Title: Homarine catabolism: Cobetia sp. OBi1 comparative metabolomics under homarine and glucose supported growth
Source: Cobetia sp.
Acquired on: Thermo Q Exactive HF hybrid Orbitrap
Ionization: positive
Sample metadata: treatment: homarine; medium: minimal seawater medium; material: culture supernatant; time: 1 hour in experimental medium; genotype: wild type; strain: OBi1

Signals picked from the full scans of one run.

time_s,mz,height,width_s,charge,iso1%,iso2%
473,191.111,5.6e4,73,-,-,-
473,175.108,3.6e4,17,-,-,-
473,339.182,3.1e4,65,-,-,-
473,131.082,2.9e4,36,-,-,-
473,139.087,2.6e4,17,-,-,-
473,173.092,2.6e4,22,-,-,-
473,84.058,2.5e4,33,-,-,-
474,262.092,1.8e5,70,-,-,-
474,166.050,6.2e4,17,-,-,-
474,144.102,3.7e4,35,-,-,-
474,501.184,3.5e4,24,-,-,-
474,108.045,3.0e4,26,-,-,-
474,428.207,2.6e4,33,-,-,-
474,147.113,2.3e4,5,-,-,-
474,94.546,1.9e4,7,-,-,-
474,60.058,1.3e5,11,-,-,-
474,169.061,3.8e4,19,-,-,-
474,150.092,2.0e4,10,-,-,-
474,216.067,2.0e4,8,-,-,-
475,357.099,3.0e4,9,-,-,-
475,244.264,2.9e4,36,-,-,-
475,164.137,2.4e4,10,-,-,-
475,145.080,2.3e4,30,-,-,-
475,134.072,2.2e4,14,-,-,-
475,318.301,2.2e4,12,-,-,-
475,409.212,2.0e4,8,-,-,-
475,82.066,2.0e4,12,-,-,-
476,162.113,6.7e4,21,-,-,-
476,160.097,3.1e4,37,-,-,-
476,98.061,3.1e4,38,-,-,-
476,371.327,2.1e4,10,-,-,-
476,180.102,2.0e4,13,-,-,-
476,134.097,1.9e4,10,-,-,-
477,88.113,5.8e4,40,-,-,-
477,241.060,2.0e4,13,-,-,-
477,128.107,1.8e4,24,-,-,-
478,263.084,1.0e5,47,-,-,-
478,298.163,8.9e4,42,-,-,-
478,312.196,5.8e4,38,-,-,-
478,140.060,5.4e4,15,-,-,-
478,227.376,2.7e4,7,-,-,-
478,227.212,2.7e4,55,-,-,-
478,115.051,2.4e4,20,-,-,-
478,251.985,2.4e4,13,-,-,-
478,213.094,2.1e4,20,-,-,-
478,314.148,2.0e4,31,-,-,-
479,134.082,1.2e5,20,-,-,-
479,212.212,2.3e4,10,-,-,-
479,151.050,2.0e4,7,-,-,-
480,178.108,8.1e4,13,-,-,-
480,120.066,5.3e4,7,-,-,-
480,391.961,2.2e4,10,-,-,-
480,188.128,2.0e4,9,-,-,-
480,240.069,2.0e4,12,-,-,-
481,105.045,5.7e4,8,-,-,-
481,168.029,4.7e4,12,-,-,-
481,115.095,2.0e4,16,-,-,-
482,132.077,2.3e4,16,-,-,-
482,71.069,2.1e4,8,-,-,-
482,198.149,1.9e4,12,-,-,-
483,62.983,2.6e4,42,-,-,-
483,73.085,2.5e4,26,-,-,-
483,262.085,1.8e4,14,-,-,-
484,160.108,9.9e4,17,-,-,-
484,326.175,5.0e4,47,-,-,-
484,138.103,2.8e4,7,-,-,-
484,137.108,2.7e4,67,-,-,-
484,289.177,2.2e4,38,-,-,-
484,128.057,2.2e4,28,-,-,-
485,159.077,7.2e4,22,-,-,-
485,141.066,6.4e4,22,-,-,-
485,261.076,5.8e4,13,-,-,-
485,103.087,4.4e4,50,-,-,-
485,344.166,2.8e4,8,-,-,-
485,151.087,2.5e4,29,-,-,-
485,198.124,2.4e4,11,-,-,-
485,94.546,2.3e4,17,-,-,-
485,332.186,2.3e4,12,-,-,-
485,177.114,1.9e4,15,-,-,-
486,299.155,3.6e4,39,-,-,-
486,167.093,1.8e4,22,-,-,-
487,181.061,9.1e4,15,-,-,-
487,112.076,6.4e4,49,-,-,-
487,126.078,2.9e4,25,-,-,-
487,244.024,2.9e4,10,-,-,-
487,145.097,2.4e4,7,-,-,-
487,371.328,2.3e4,27,-,-,-
487,186.197,2.2e4,10,-,-,-
487,708.513,2.2e4,21,-,-,-
487,114.055,2.1e4,14,-,-,-
487,126.103,2.0e4,14,-,-,-
487,97.065,1.9e4,10,-,-,-
487,199.170,1.9e4,9,-,-,-
488,422.065,5.2e4,12,-,-,-
488,436.343,3.8e4,49,-,-,-
488,479.202,3.5e4,11,-,-,-
488,188.128,3.1e4,10,-,-,-
488,170.118,2.7e4,70,-,-,-
488,310.045,2.3e4,13,-,-,-
488,165.071,2.2e4,7,-,-,-
488,208.170,1.9e4,11,-,-,-
488,166.087,1.9e4,51,-,-,-
489,122.072,9.6e4,13,-,-,-
489,182.045,7.3e4,10,-,-,-
489,273.254,3.3e4,86,-,-,-
489,174.077,3.0e4,15,-,-,-
489,209.154,2.6e4,13,-,-,-
489,133.076,2.5e4,18,-,-,-
489,131.045,2.4e4,12,-,-,-
489,164.137,2.2e4,50,-,-,-
489,251.985,2.1e4,12,-,-,-
489,294.207,2.1e4,9,-,-,-
489,132.066,6.0e4,11,-,-,-
489,249.103,4.7e4,63,-,-,-
489,158.081,3.3e4,56,-,-,-
489,172.097,3.0e4,49,-,-,-
489,114.559,2.3e4,10,-,-,-
490,105.045,5.5e4,11,-,-,-
490,128.048,3.9e4,9,-,-,-
490,357.099,2.7e4,16,-,-,-
490,361.184,2.7e4,15,-,-,-
490,152.082,2.7e4,74,-,-,-
490,61.049,2.5e4,34,-,-,-
490,400.070,2.3e4,10,-,-,-
490,251.223,2.1e4,18,-,-,-
490,241.060,2.0e4,12,-,-,-
490,106.075,1.9e4,8,-,-,-
491,183.965,8.0e4,16,-,-,-
491,302.103,6.3e4,29,-,-,-
491,195.088,3.3e4,71,-,-,-
491,224.092,3.1e4,19,-,-,-
491,187.087,2.5e4,17,-,-,-
491,429.017,2.3e4,10,-,-,-
491,185.092,2.0e4,9,-,-,-
491,148.040,1.9e4,11,-,-,-
492,113.035,1.1e5,5,-,-,-
492,146.081,6.1e4,19,-,-,-
492,256.264,4.7e4,59,-,-,-
492,229.073,2.0e4,9,-,-,-
493,106.053,4.1e4,8,-,-,-
493,195.122,2.7e4,43,-,-,-
493,330.264,2.3e4,7,-,-,-
493,398.041,2.3e4,11,-,-,-
494,117.066,1.5e5,16,-,-,-
494,112.096,2.5e4,89,-,-,-
494,123.081,2.4e4,60,-,-,-
495,222.113,1.0e5,15,-,-,-
495,216.096,4.0e4,16,-,-,-
495,101.035,2.6e4,6,-,-,-
495,243.207,2.2e4,15,-,-,-
495,180.982,1.9e4,14,-,-,-
496,94.046,1.7e5,24,-,-,-
496,60.058,1.1e5,4,-,-,-
496,65.027,3.1e4,54,-,-,-
496,122.548,2.3e4,6,-,-,-
497,115.123,1.7e5,179,-,-,-
497,138.974,6.8e4,11,-,-,-
497,355.935,4.7e4,52,-,-,-
497,157.098,3.8e4,52,-,-,-
497,304.104,2.6e4,6,-,-,-
497,189.114,2.4e4,16,-,-,-
497,72.045,2.2e4,21,-,-,-
497,277.083,2.1e4,13,-,-,-
498,97.065,2.4e4,9,-,-,-
498,156.102,2.0e4,5,-,-,-
499,60.058,1.1e5,6,-,-,-
499,213.160,3.0e4,36,-,-,-
499,140.060,2.6e4,19,-,-,-
499,184.170,2.5e4,42,-,-,-
499,352.260,2.2e4,10,-,-,-
500,100.040,6.4e4,19,-,-,-
500,364.235,5.5e4,14,-,-,-
500,494.158,2.7e4,13,-,-,-
500,371.093,2.6e4,28,-,-,-
500,196.081,2.6e4,22,-,-,-
500,215.088,2.6e4,7,-,-,-
500,186.197,2.1e4,8,-,-,-
501,283.070,1.9e5,52,-,-,-
501,125.131,1.6e5,12,-,-,-
501,415.135,1.0e5,15,-,-,-
501,117.114,7.6e4,19,-,-,-
501,294.124,6.6e4,190,-,-,-
501,240.105,6.1e4,13,-,-,-
501,189.066,4.9e4,15,-,-,-
501,213.108,4.9e4,18,-,-,-
501,376.118,3.3e4,10,-,-,-
501,309.101,2.7e4,11,-,-,-
501,150.103,2.7e4,34,-,-,-
501,536.166,2.6e4,44,-,-,-
501,146.118,2.5e4,18,-,-,-
501,310.045,2.5e4,9,-,-,-
502,258.118,1.1e5,17,-,-,-
502,79.125,6.7e4,12,-,-,-
502,105.045,6.1e4,11,-,-,-
502,152.057,5.9e4,18,-,-,-
502,80.949,5.8e4,18,-,-,-
502,216.108,4.0e4,15,-,-,-
502,156.038,3.2e4,10,-,-,-
502,228.144,2.9e4,14,-,-,-
502,229.073,2.0e4,43,-,-,-
503,193.010,1.9e5,16,-,-,-
503,156.052,1.0e5,14,-,-,-
503,331.083,1.0e5,10,-,-,-
503,138.028,9.2e4,15,-,-,-
503,393.154,4.1e4,16,-,-,-
503,257.153,3.3e4,84,-,-,-
503,179.012,2.9e4,5,-,-,-
503,407.050,2.6e4,23,-,-,-
503,127.062,2.5e4,55,-,-,-
503,204.114,2.1e4,9,-,-,-
503,161.056,2.0e4,7,-,-,-
503,180.102,2.0e4,18,-,-,-
504,154.057,1.8e5,14,-,-,-
504,237.936,1.6e5,12,-,-,-
504,153.091,6.7e4,20,-,-,-
504,521.170,4.3e4,24,-,-,-
504,141.007,2.9e4,17,-,-,-
504,147.113,2.3e4,36,-,-,-
504,148.040,2.1e4,14,-,-,-
504,232.061,2.1e4,10,-,-,-
504,246.134,1.9e4,9,-,-,-
504,218.063,4.7e4,14,-,-,-
504,81.135,3.8e4,15,-,-,-
504,319.035,3.2e4,19,-,-,-
504,184.031,2.8e4,16,-,-,-
504,114.067,2.3e4,8,-,-,-
504,341.029,2.1e4,17,-,-,-
504,155.087,2.1e4,18,-,-,-
504,285.201,2.1e4,27,-,-,-
504,195.009,2.0e4,6,-,-,-
504,384.403,2.0e4,6,-,-,-
504,292.036,1.9e4,17,-,-,-
505,209.043,3.0e4,40,-,-,-
505,185.076,2.8e4,21,-,-,-
505,124.076,2.5e4,23,-,-,-
505,243.155,2.1e4,7,-,-,-
505,251.985,2.0e4,17,-,-,-
506,182.033,6.3e4,18,-,-,-
506,161.096,4.4e4,79,-,-,-
506,134.072,2.6e4,15,-,-,-
506,129.077,2.4e4,21,-,-,-
507,98.097,7.1e4,136,-,-,-
507,171.077,2.3e4,19,-,-,-
507,213.094,2.1e4,35,-,-,-
508,148.097,7.8e4,42,-,-,-
508,276.128,2.5e4,10,-,-,-
508,99.092,2.2e4,7,-,-,-
508,162.103,1.9e4,7,-,-,-
508,189.124,1.9e4,9,-,-,-
509,170.093,1.2e5,17,1,15,-
509,299.044,6.0e4,15,-,-,-
509,121.032,4.0e4,14,-,-,-
509,358.130,2.5e4,32,-,-,-
509,82.946,2.4e4,16,-,-,-
509,72.045,2.1e4,8,-,-,-
509,174.113,1.9e4,16,-,-,-
510,236.150,1.2e5,12,-,-,-
510,460.270,2.3e4,40,-,-,-
510,314.147,2.2e4,28,-,-,-
510,117.139,2.0e4,12,-,-,-
510,79.042,1.9e4,8,-,-,-
511,184.181,5.7e4,110,-,-,-
511,210.077,3.4e4,26,-,-,-
511,151.098,2.7e4,91,-,-,-
511,142.050,2.4e4,11,-,-,-
511,310.045,2.1e4,9,-,-,-
511,251.223,1.9e4,14,-,-,-
511,220.170,1.8e4,5,-,-,-
512,105.045,5.5e4,36,-,-,-
512,187.087,2.1e4,21,-,-,-
512,136.076,2.0e4,6,-,-,-
513,167.107,2.1e4,27,-,-,-
514,102.067,2.4e4,4,-,-,-
514,245.161,2.0e4,13,-,-,-
514,140.107,1.9e4,8,-,-,-
514,189.114,1.9e4,14,-,-,-
515,246.243,2.7e4,50,-,-,-
515,147.077,2.3e4,16,-,-,-
515,139.062,2.0e4,7,-,-,-
516,82.066,2.2e4,28,-,-,-
516,286.249,1.8e4,31,-,-,-
517,133.097,2.7e4,20,-,-,-
517,202.108,2.0e4,20,-,-,-
517,115.095,1.9e4,15,-,-,-
517,472.162,1.8e4,14,-,-,-
518,60.058,1.2e5,9,-,-,-
519,198.077,8.2e4,14,-,-,-
519,129.066,5.4e4,18,-,-,-
519,158.166,3.9e4,94,-,-,-
519,135.056,3.4e4,13,-,-,-
519,333.169,2.4e4,13,-,-,-
519,213.160,2.4e4,9,-,-,-
519,294.952,2.0e4,15,-,-,-
519,111.040,2.0e4,14,-,-,-
519,260.151,2.0e4,12,-,-,-
519,372.062,1.9e4,9,-,-,-
519,357.099,1.9e4,19,-,-,-
520,226.108,3.2e4,62,-,-,-
520,680.481,2.5e4,19,-,-,-
520,247.166,2.5e4,33,-,-,-
520,126.103,2.4e4,15,-,-,-
520,332.186,1.9e4,13,-,-,-
521,84.081,4.6e4,16,-,-,-
521,232.155,4.5e4,15,-,-,-
521,141.139,4.5e4,24,-,-,-
521,114.067,2.8e4,52,-,-,-
521,413.988,2.3e4,27,-,-,-
521,159.077,2.2e4,18,-,-,-
521,120.056,2.0e4,12,-,-,-
521,231.077,2.0e4,27,-,-,-
521,207.125,1.9e4,15,-,-,-
522,167.155,9.0e4,121,-,-,-
522,210.197,5.6e4,101,-,-,-
522,183.092,5.1e4,5,-,-,-
522,200.059,4.0e4,11,-,-,-
522,183.040,3.6e4,11,-,-,-
522,302.306,2.5e4,57,-,-,-
522,129.077,2.3e4,20,-,-,-
522,73.085,2.2e4,9,-,-,-
522,99.092,2.0e4,15,-,-,-
522,165.139,2.0e4,9,-,-,-
523,96.045,1.5e5,9,-,-,-
523,146.081,5.7e4,14,-,-,-
523,166.014,3.6e4,10,-,-,-
523,198.124,3.0e4,63,-,-,-
523,310.045,2.9e4,40,-,-,-
523,162.076,2.2e4,13,-,-,-
523,94.046,1.8e5,34,-,-,-
523,187.123,1.5e5,5,-,-,-
523,106.053,4.1e4,61,-,-,-
523,97.065,2.3e4,22,-,-,-
523,326.175,1.9e4,4,-,-,-
524,176.092,3.6e4,28,-,-,-
525,143.049,2.3e4,17,-,-,-
526,168.066,6.9e4,14,-,-,-
526,189.950,3.5e4,12,-,-,-
526,191.948,3.0e4,13,-,-,-
526,134.072,2.4e4,40,-,-,-
526,151.087,2.3e4,27,-,-,-
527,159.113,2.1e4,14,-,-,-
528,132.066,2.7e4,13,-,-,-
528,400.888,2.4e4,14,-,-,-
528,156.102,2.1e4,8,-,-,-
528,174.113,2.0e4,6,-,-,-
529,133.061,6.5e4,15,-,-,-
529,166.059,3.2e4,18,-,-,-
529,475.298,1.9e4,15,-,-,-
529,187.087,1.9e4,7,-,-,-
530,250.051,8.6e4,115,-,-,-
530,115.051,5.5e4,13,-,-,-
530,200.071,2.6e4,11,-,-,-
530,300.977,2.3e4,17,-,-,-
530,115.095,1.9e4,13,-,-,-
530,105.068,1.9e4,7,-,-,-
531,122.109,1.5e5,4,-,-,-
531,141.051,1.2e5,43,-,-,-
531,178.059,4.9e4,48,-,-,-
531,206.103,2.8e4,10,-,-,-
531,340.349,2.6e4,37,-,-,-
531,278.904,2.0e4,12,-,-,-
531,140.037,2.0e4,18,-,-,-
531,180.041,1.9e4,14,-,-,-
532,182.082,5.4e4,14,-,-,-
532,153.066,2.0e4,8,-,-,-
533,136.076,2.9e4,35,-,-,-
533,437.044,2.3e4,13,-,-,-
534,213.060,2.6e4,8,-,-,-
534,407.051,2.2e4,10,-,-,-
534,154.086,2.0e4,19,-,-,-
534,137.071,1.8e4,13,-,-,-
534,251.223,1.8e4,6,-,-,-
534,142.052,1.8e4,15,-,-,-
535,257.112,2.5e4,12,-,-,-
535,231.077,2.0e4,7,-,-,-
536,145.986,2.8e4,111,-,-,-
537,235.129,7.2e4,13,-,-,-
537,347.095,2.7e4,9,-,-,-
537,182.048,2.4e4,10,-,-,-
537,318.301,2.0e4,7,-,-,-
537,313.997,1.9e4,24,-,-,-
538,189.087,4.2e4,13,-,-,-
538,81.054,2.2e4,7,-,-,-
539,155.155,4.9e4,42,-,-,-
539,117.074,3.9e4,12,-,-,-
539,277.083,2.9e4,57,-,-,-
539,244.264,2.7e4,44,-,-,-
539,164.092,2.5e4,21,-,-,-
539,396.917,2.5e4,59,-,-,-
539,355.369,2.3e4,18,-,-,-
539,119.090,2.0e4,13,-,-,-
539,201.160,1.9e4,9,-,-,-
540,360.207,4.7e4,11,-,-,-
540,184.061,4.1e4,30,-,-,-
540,114.055,2.6e4,40,-,-,-
540,429.016,2.5e4,22,-,-,-
540,680.480,1.9e4,7,-,-,-
540,147.113,1.9e4,29,-,-,-
541,158.154,8.3e4,98,-,-,-
541,270.149,4.4e4,43,-,-,-
541,418.153,3.4e4,13,-,-,-
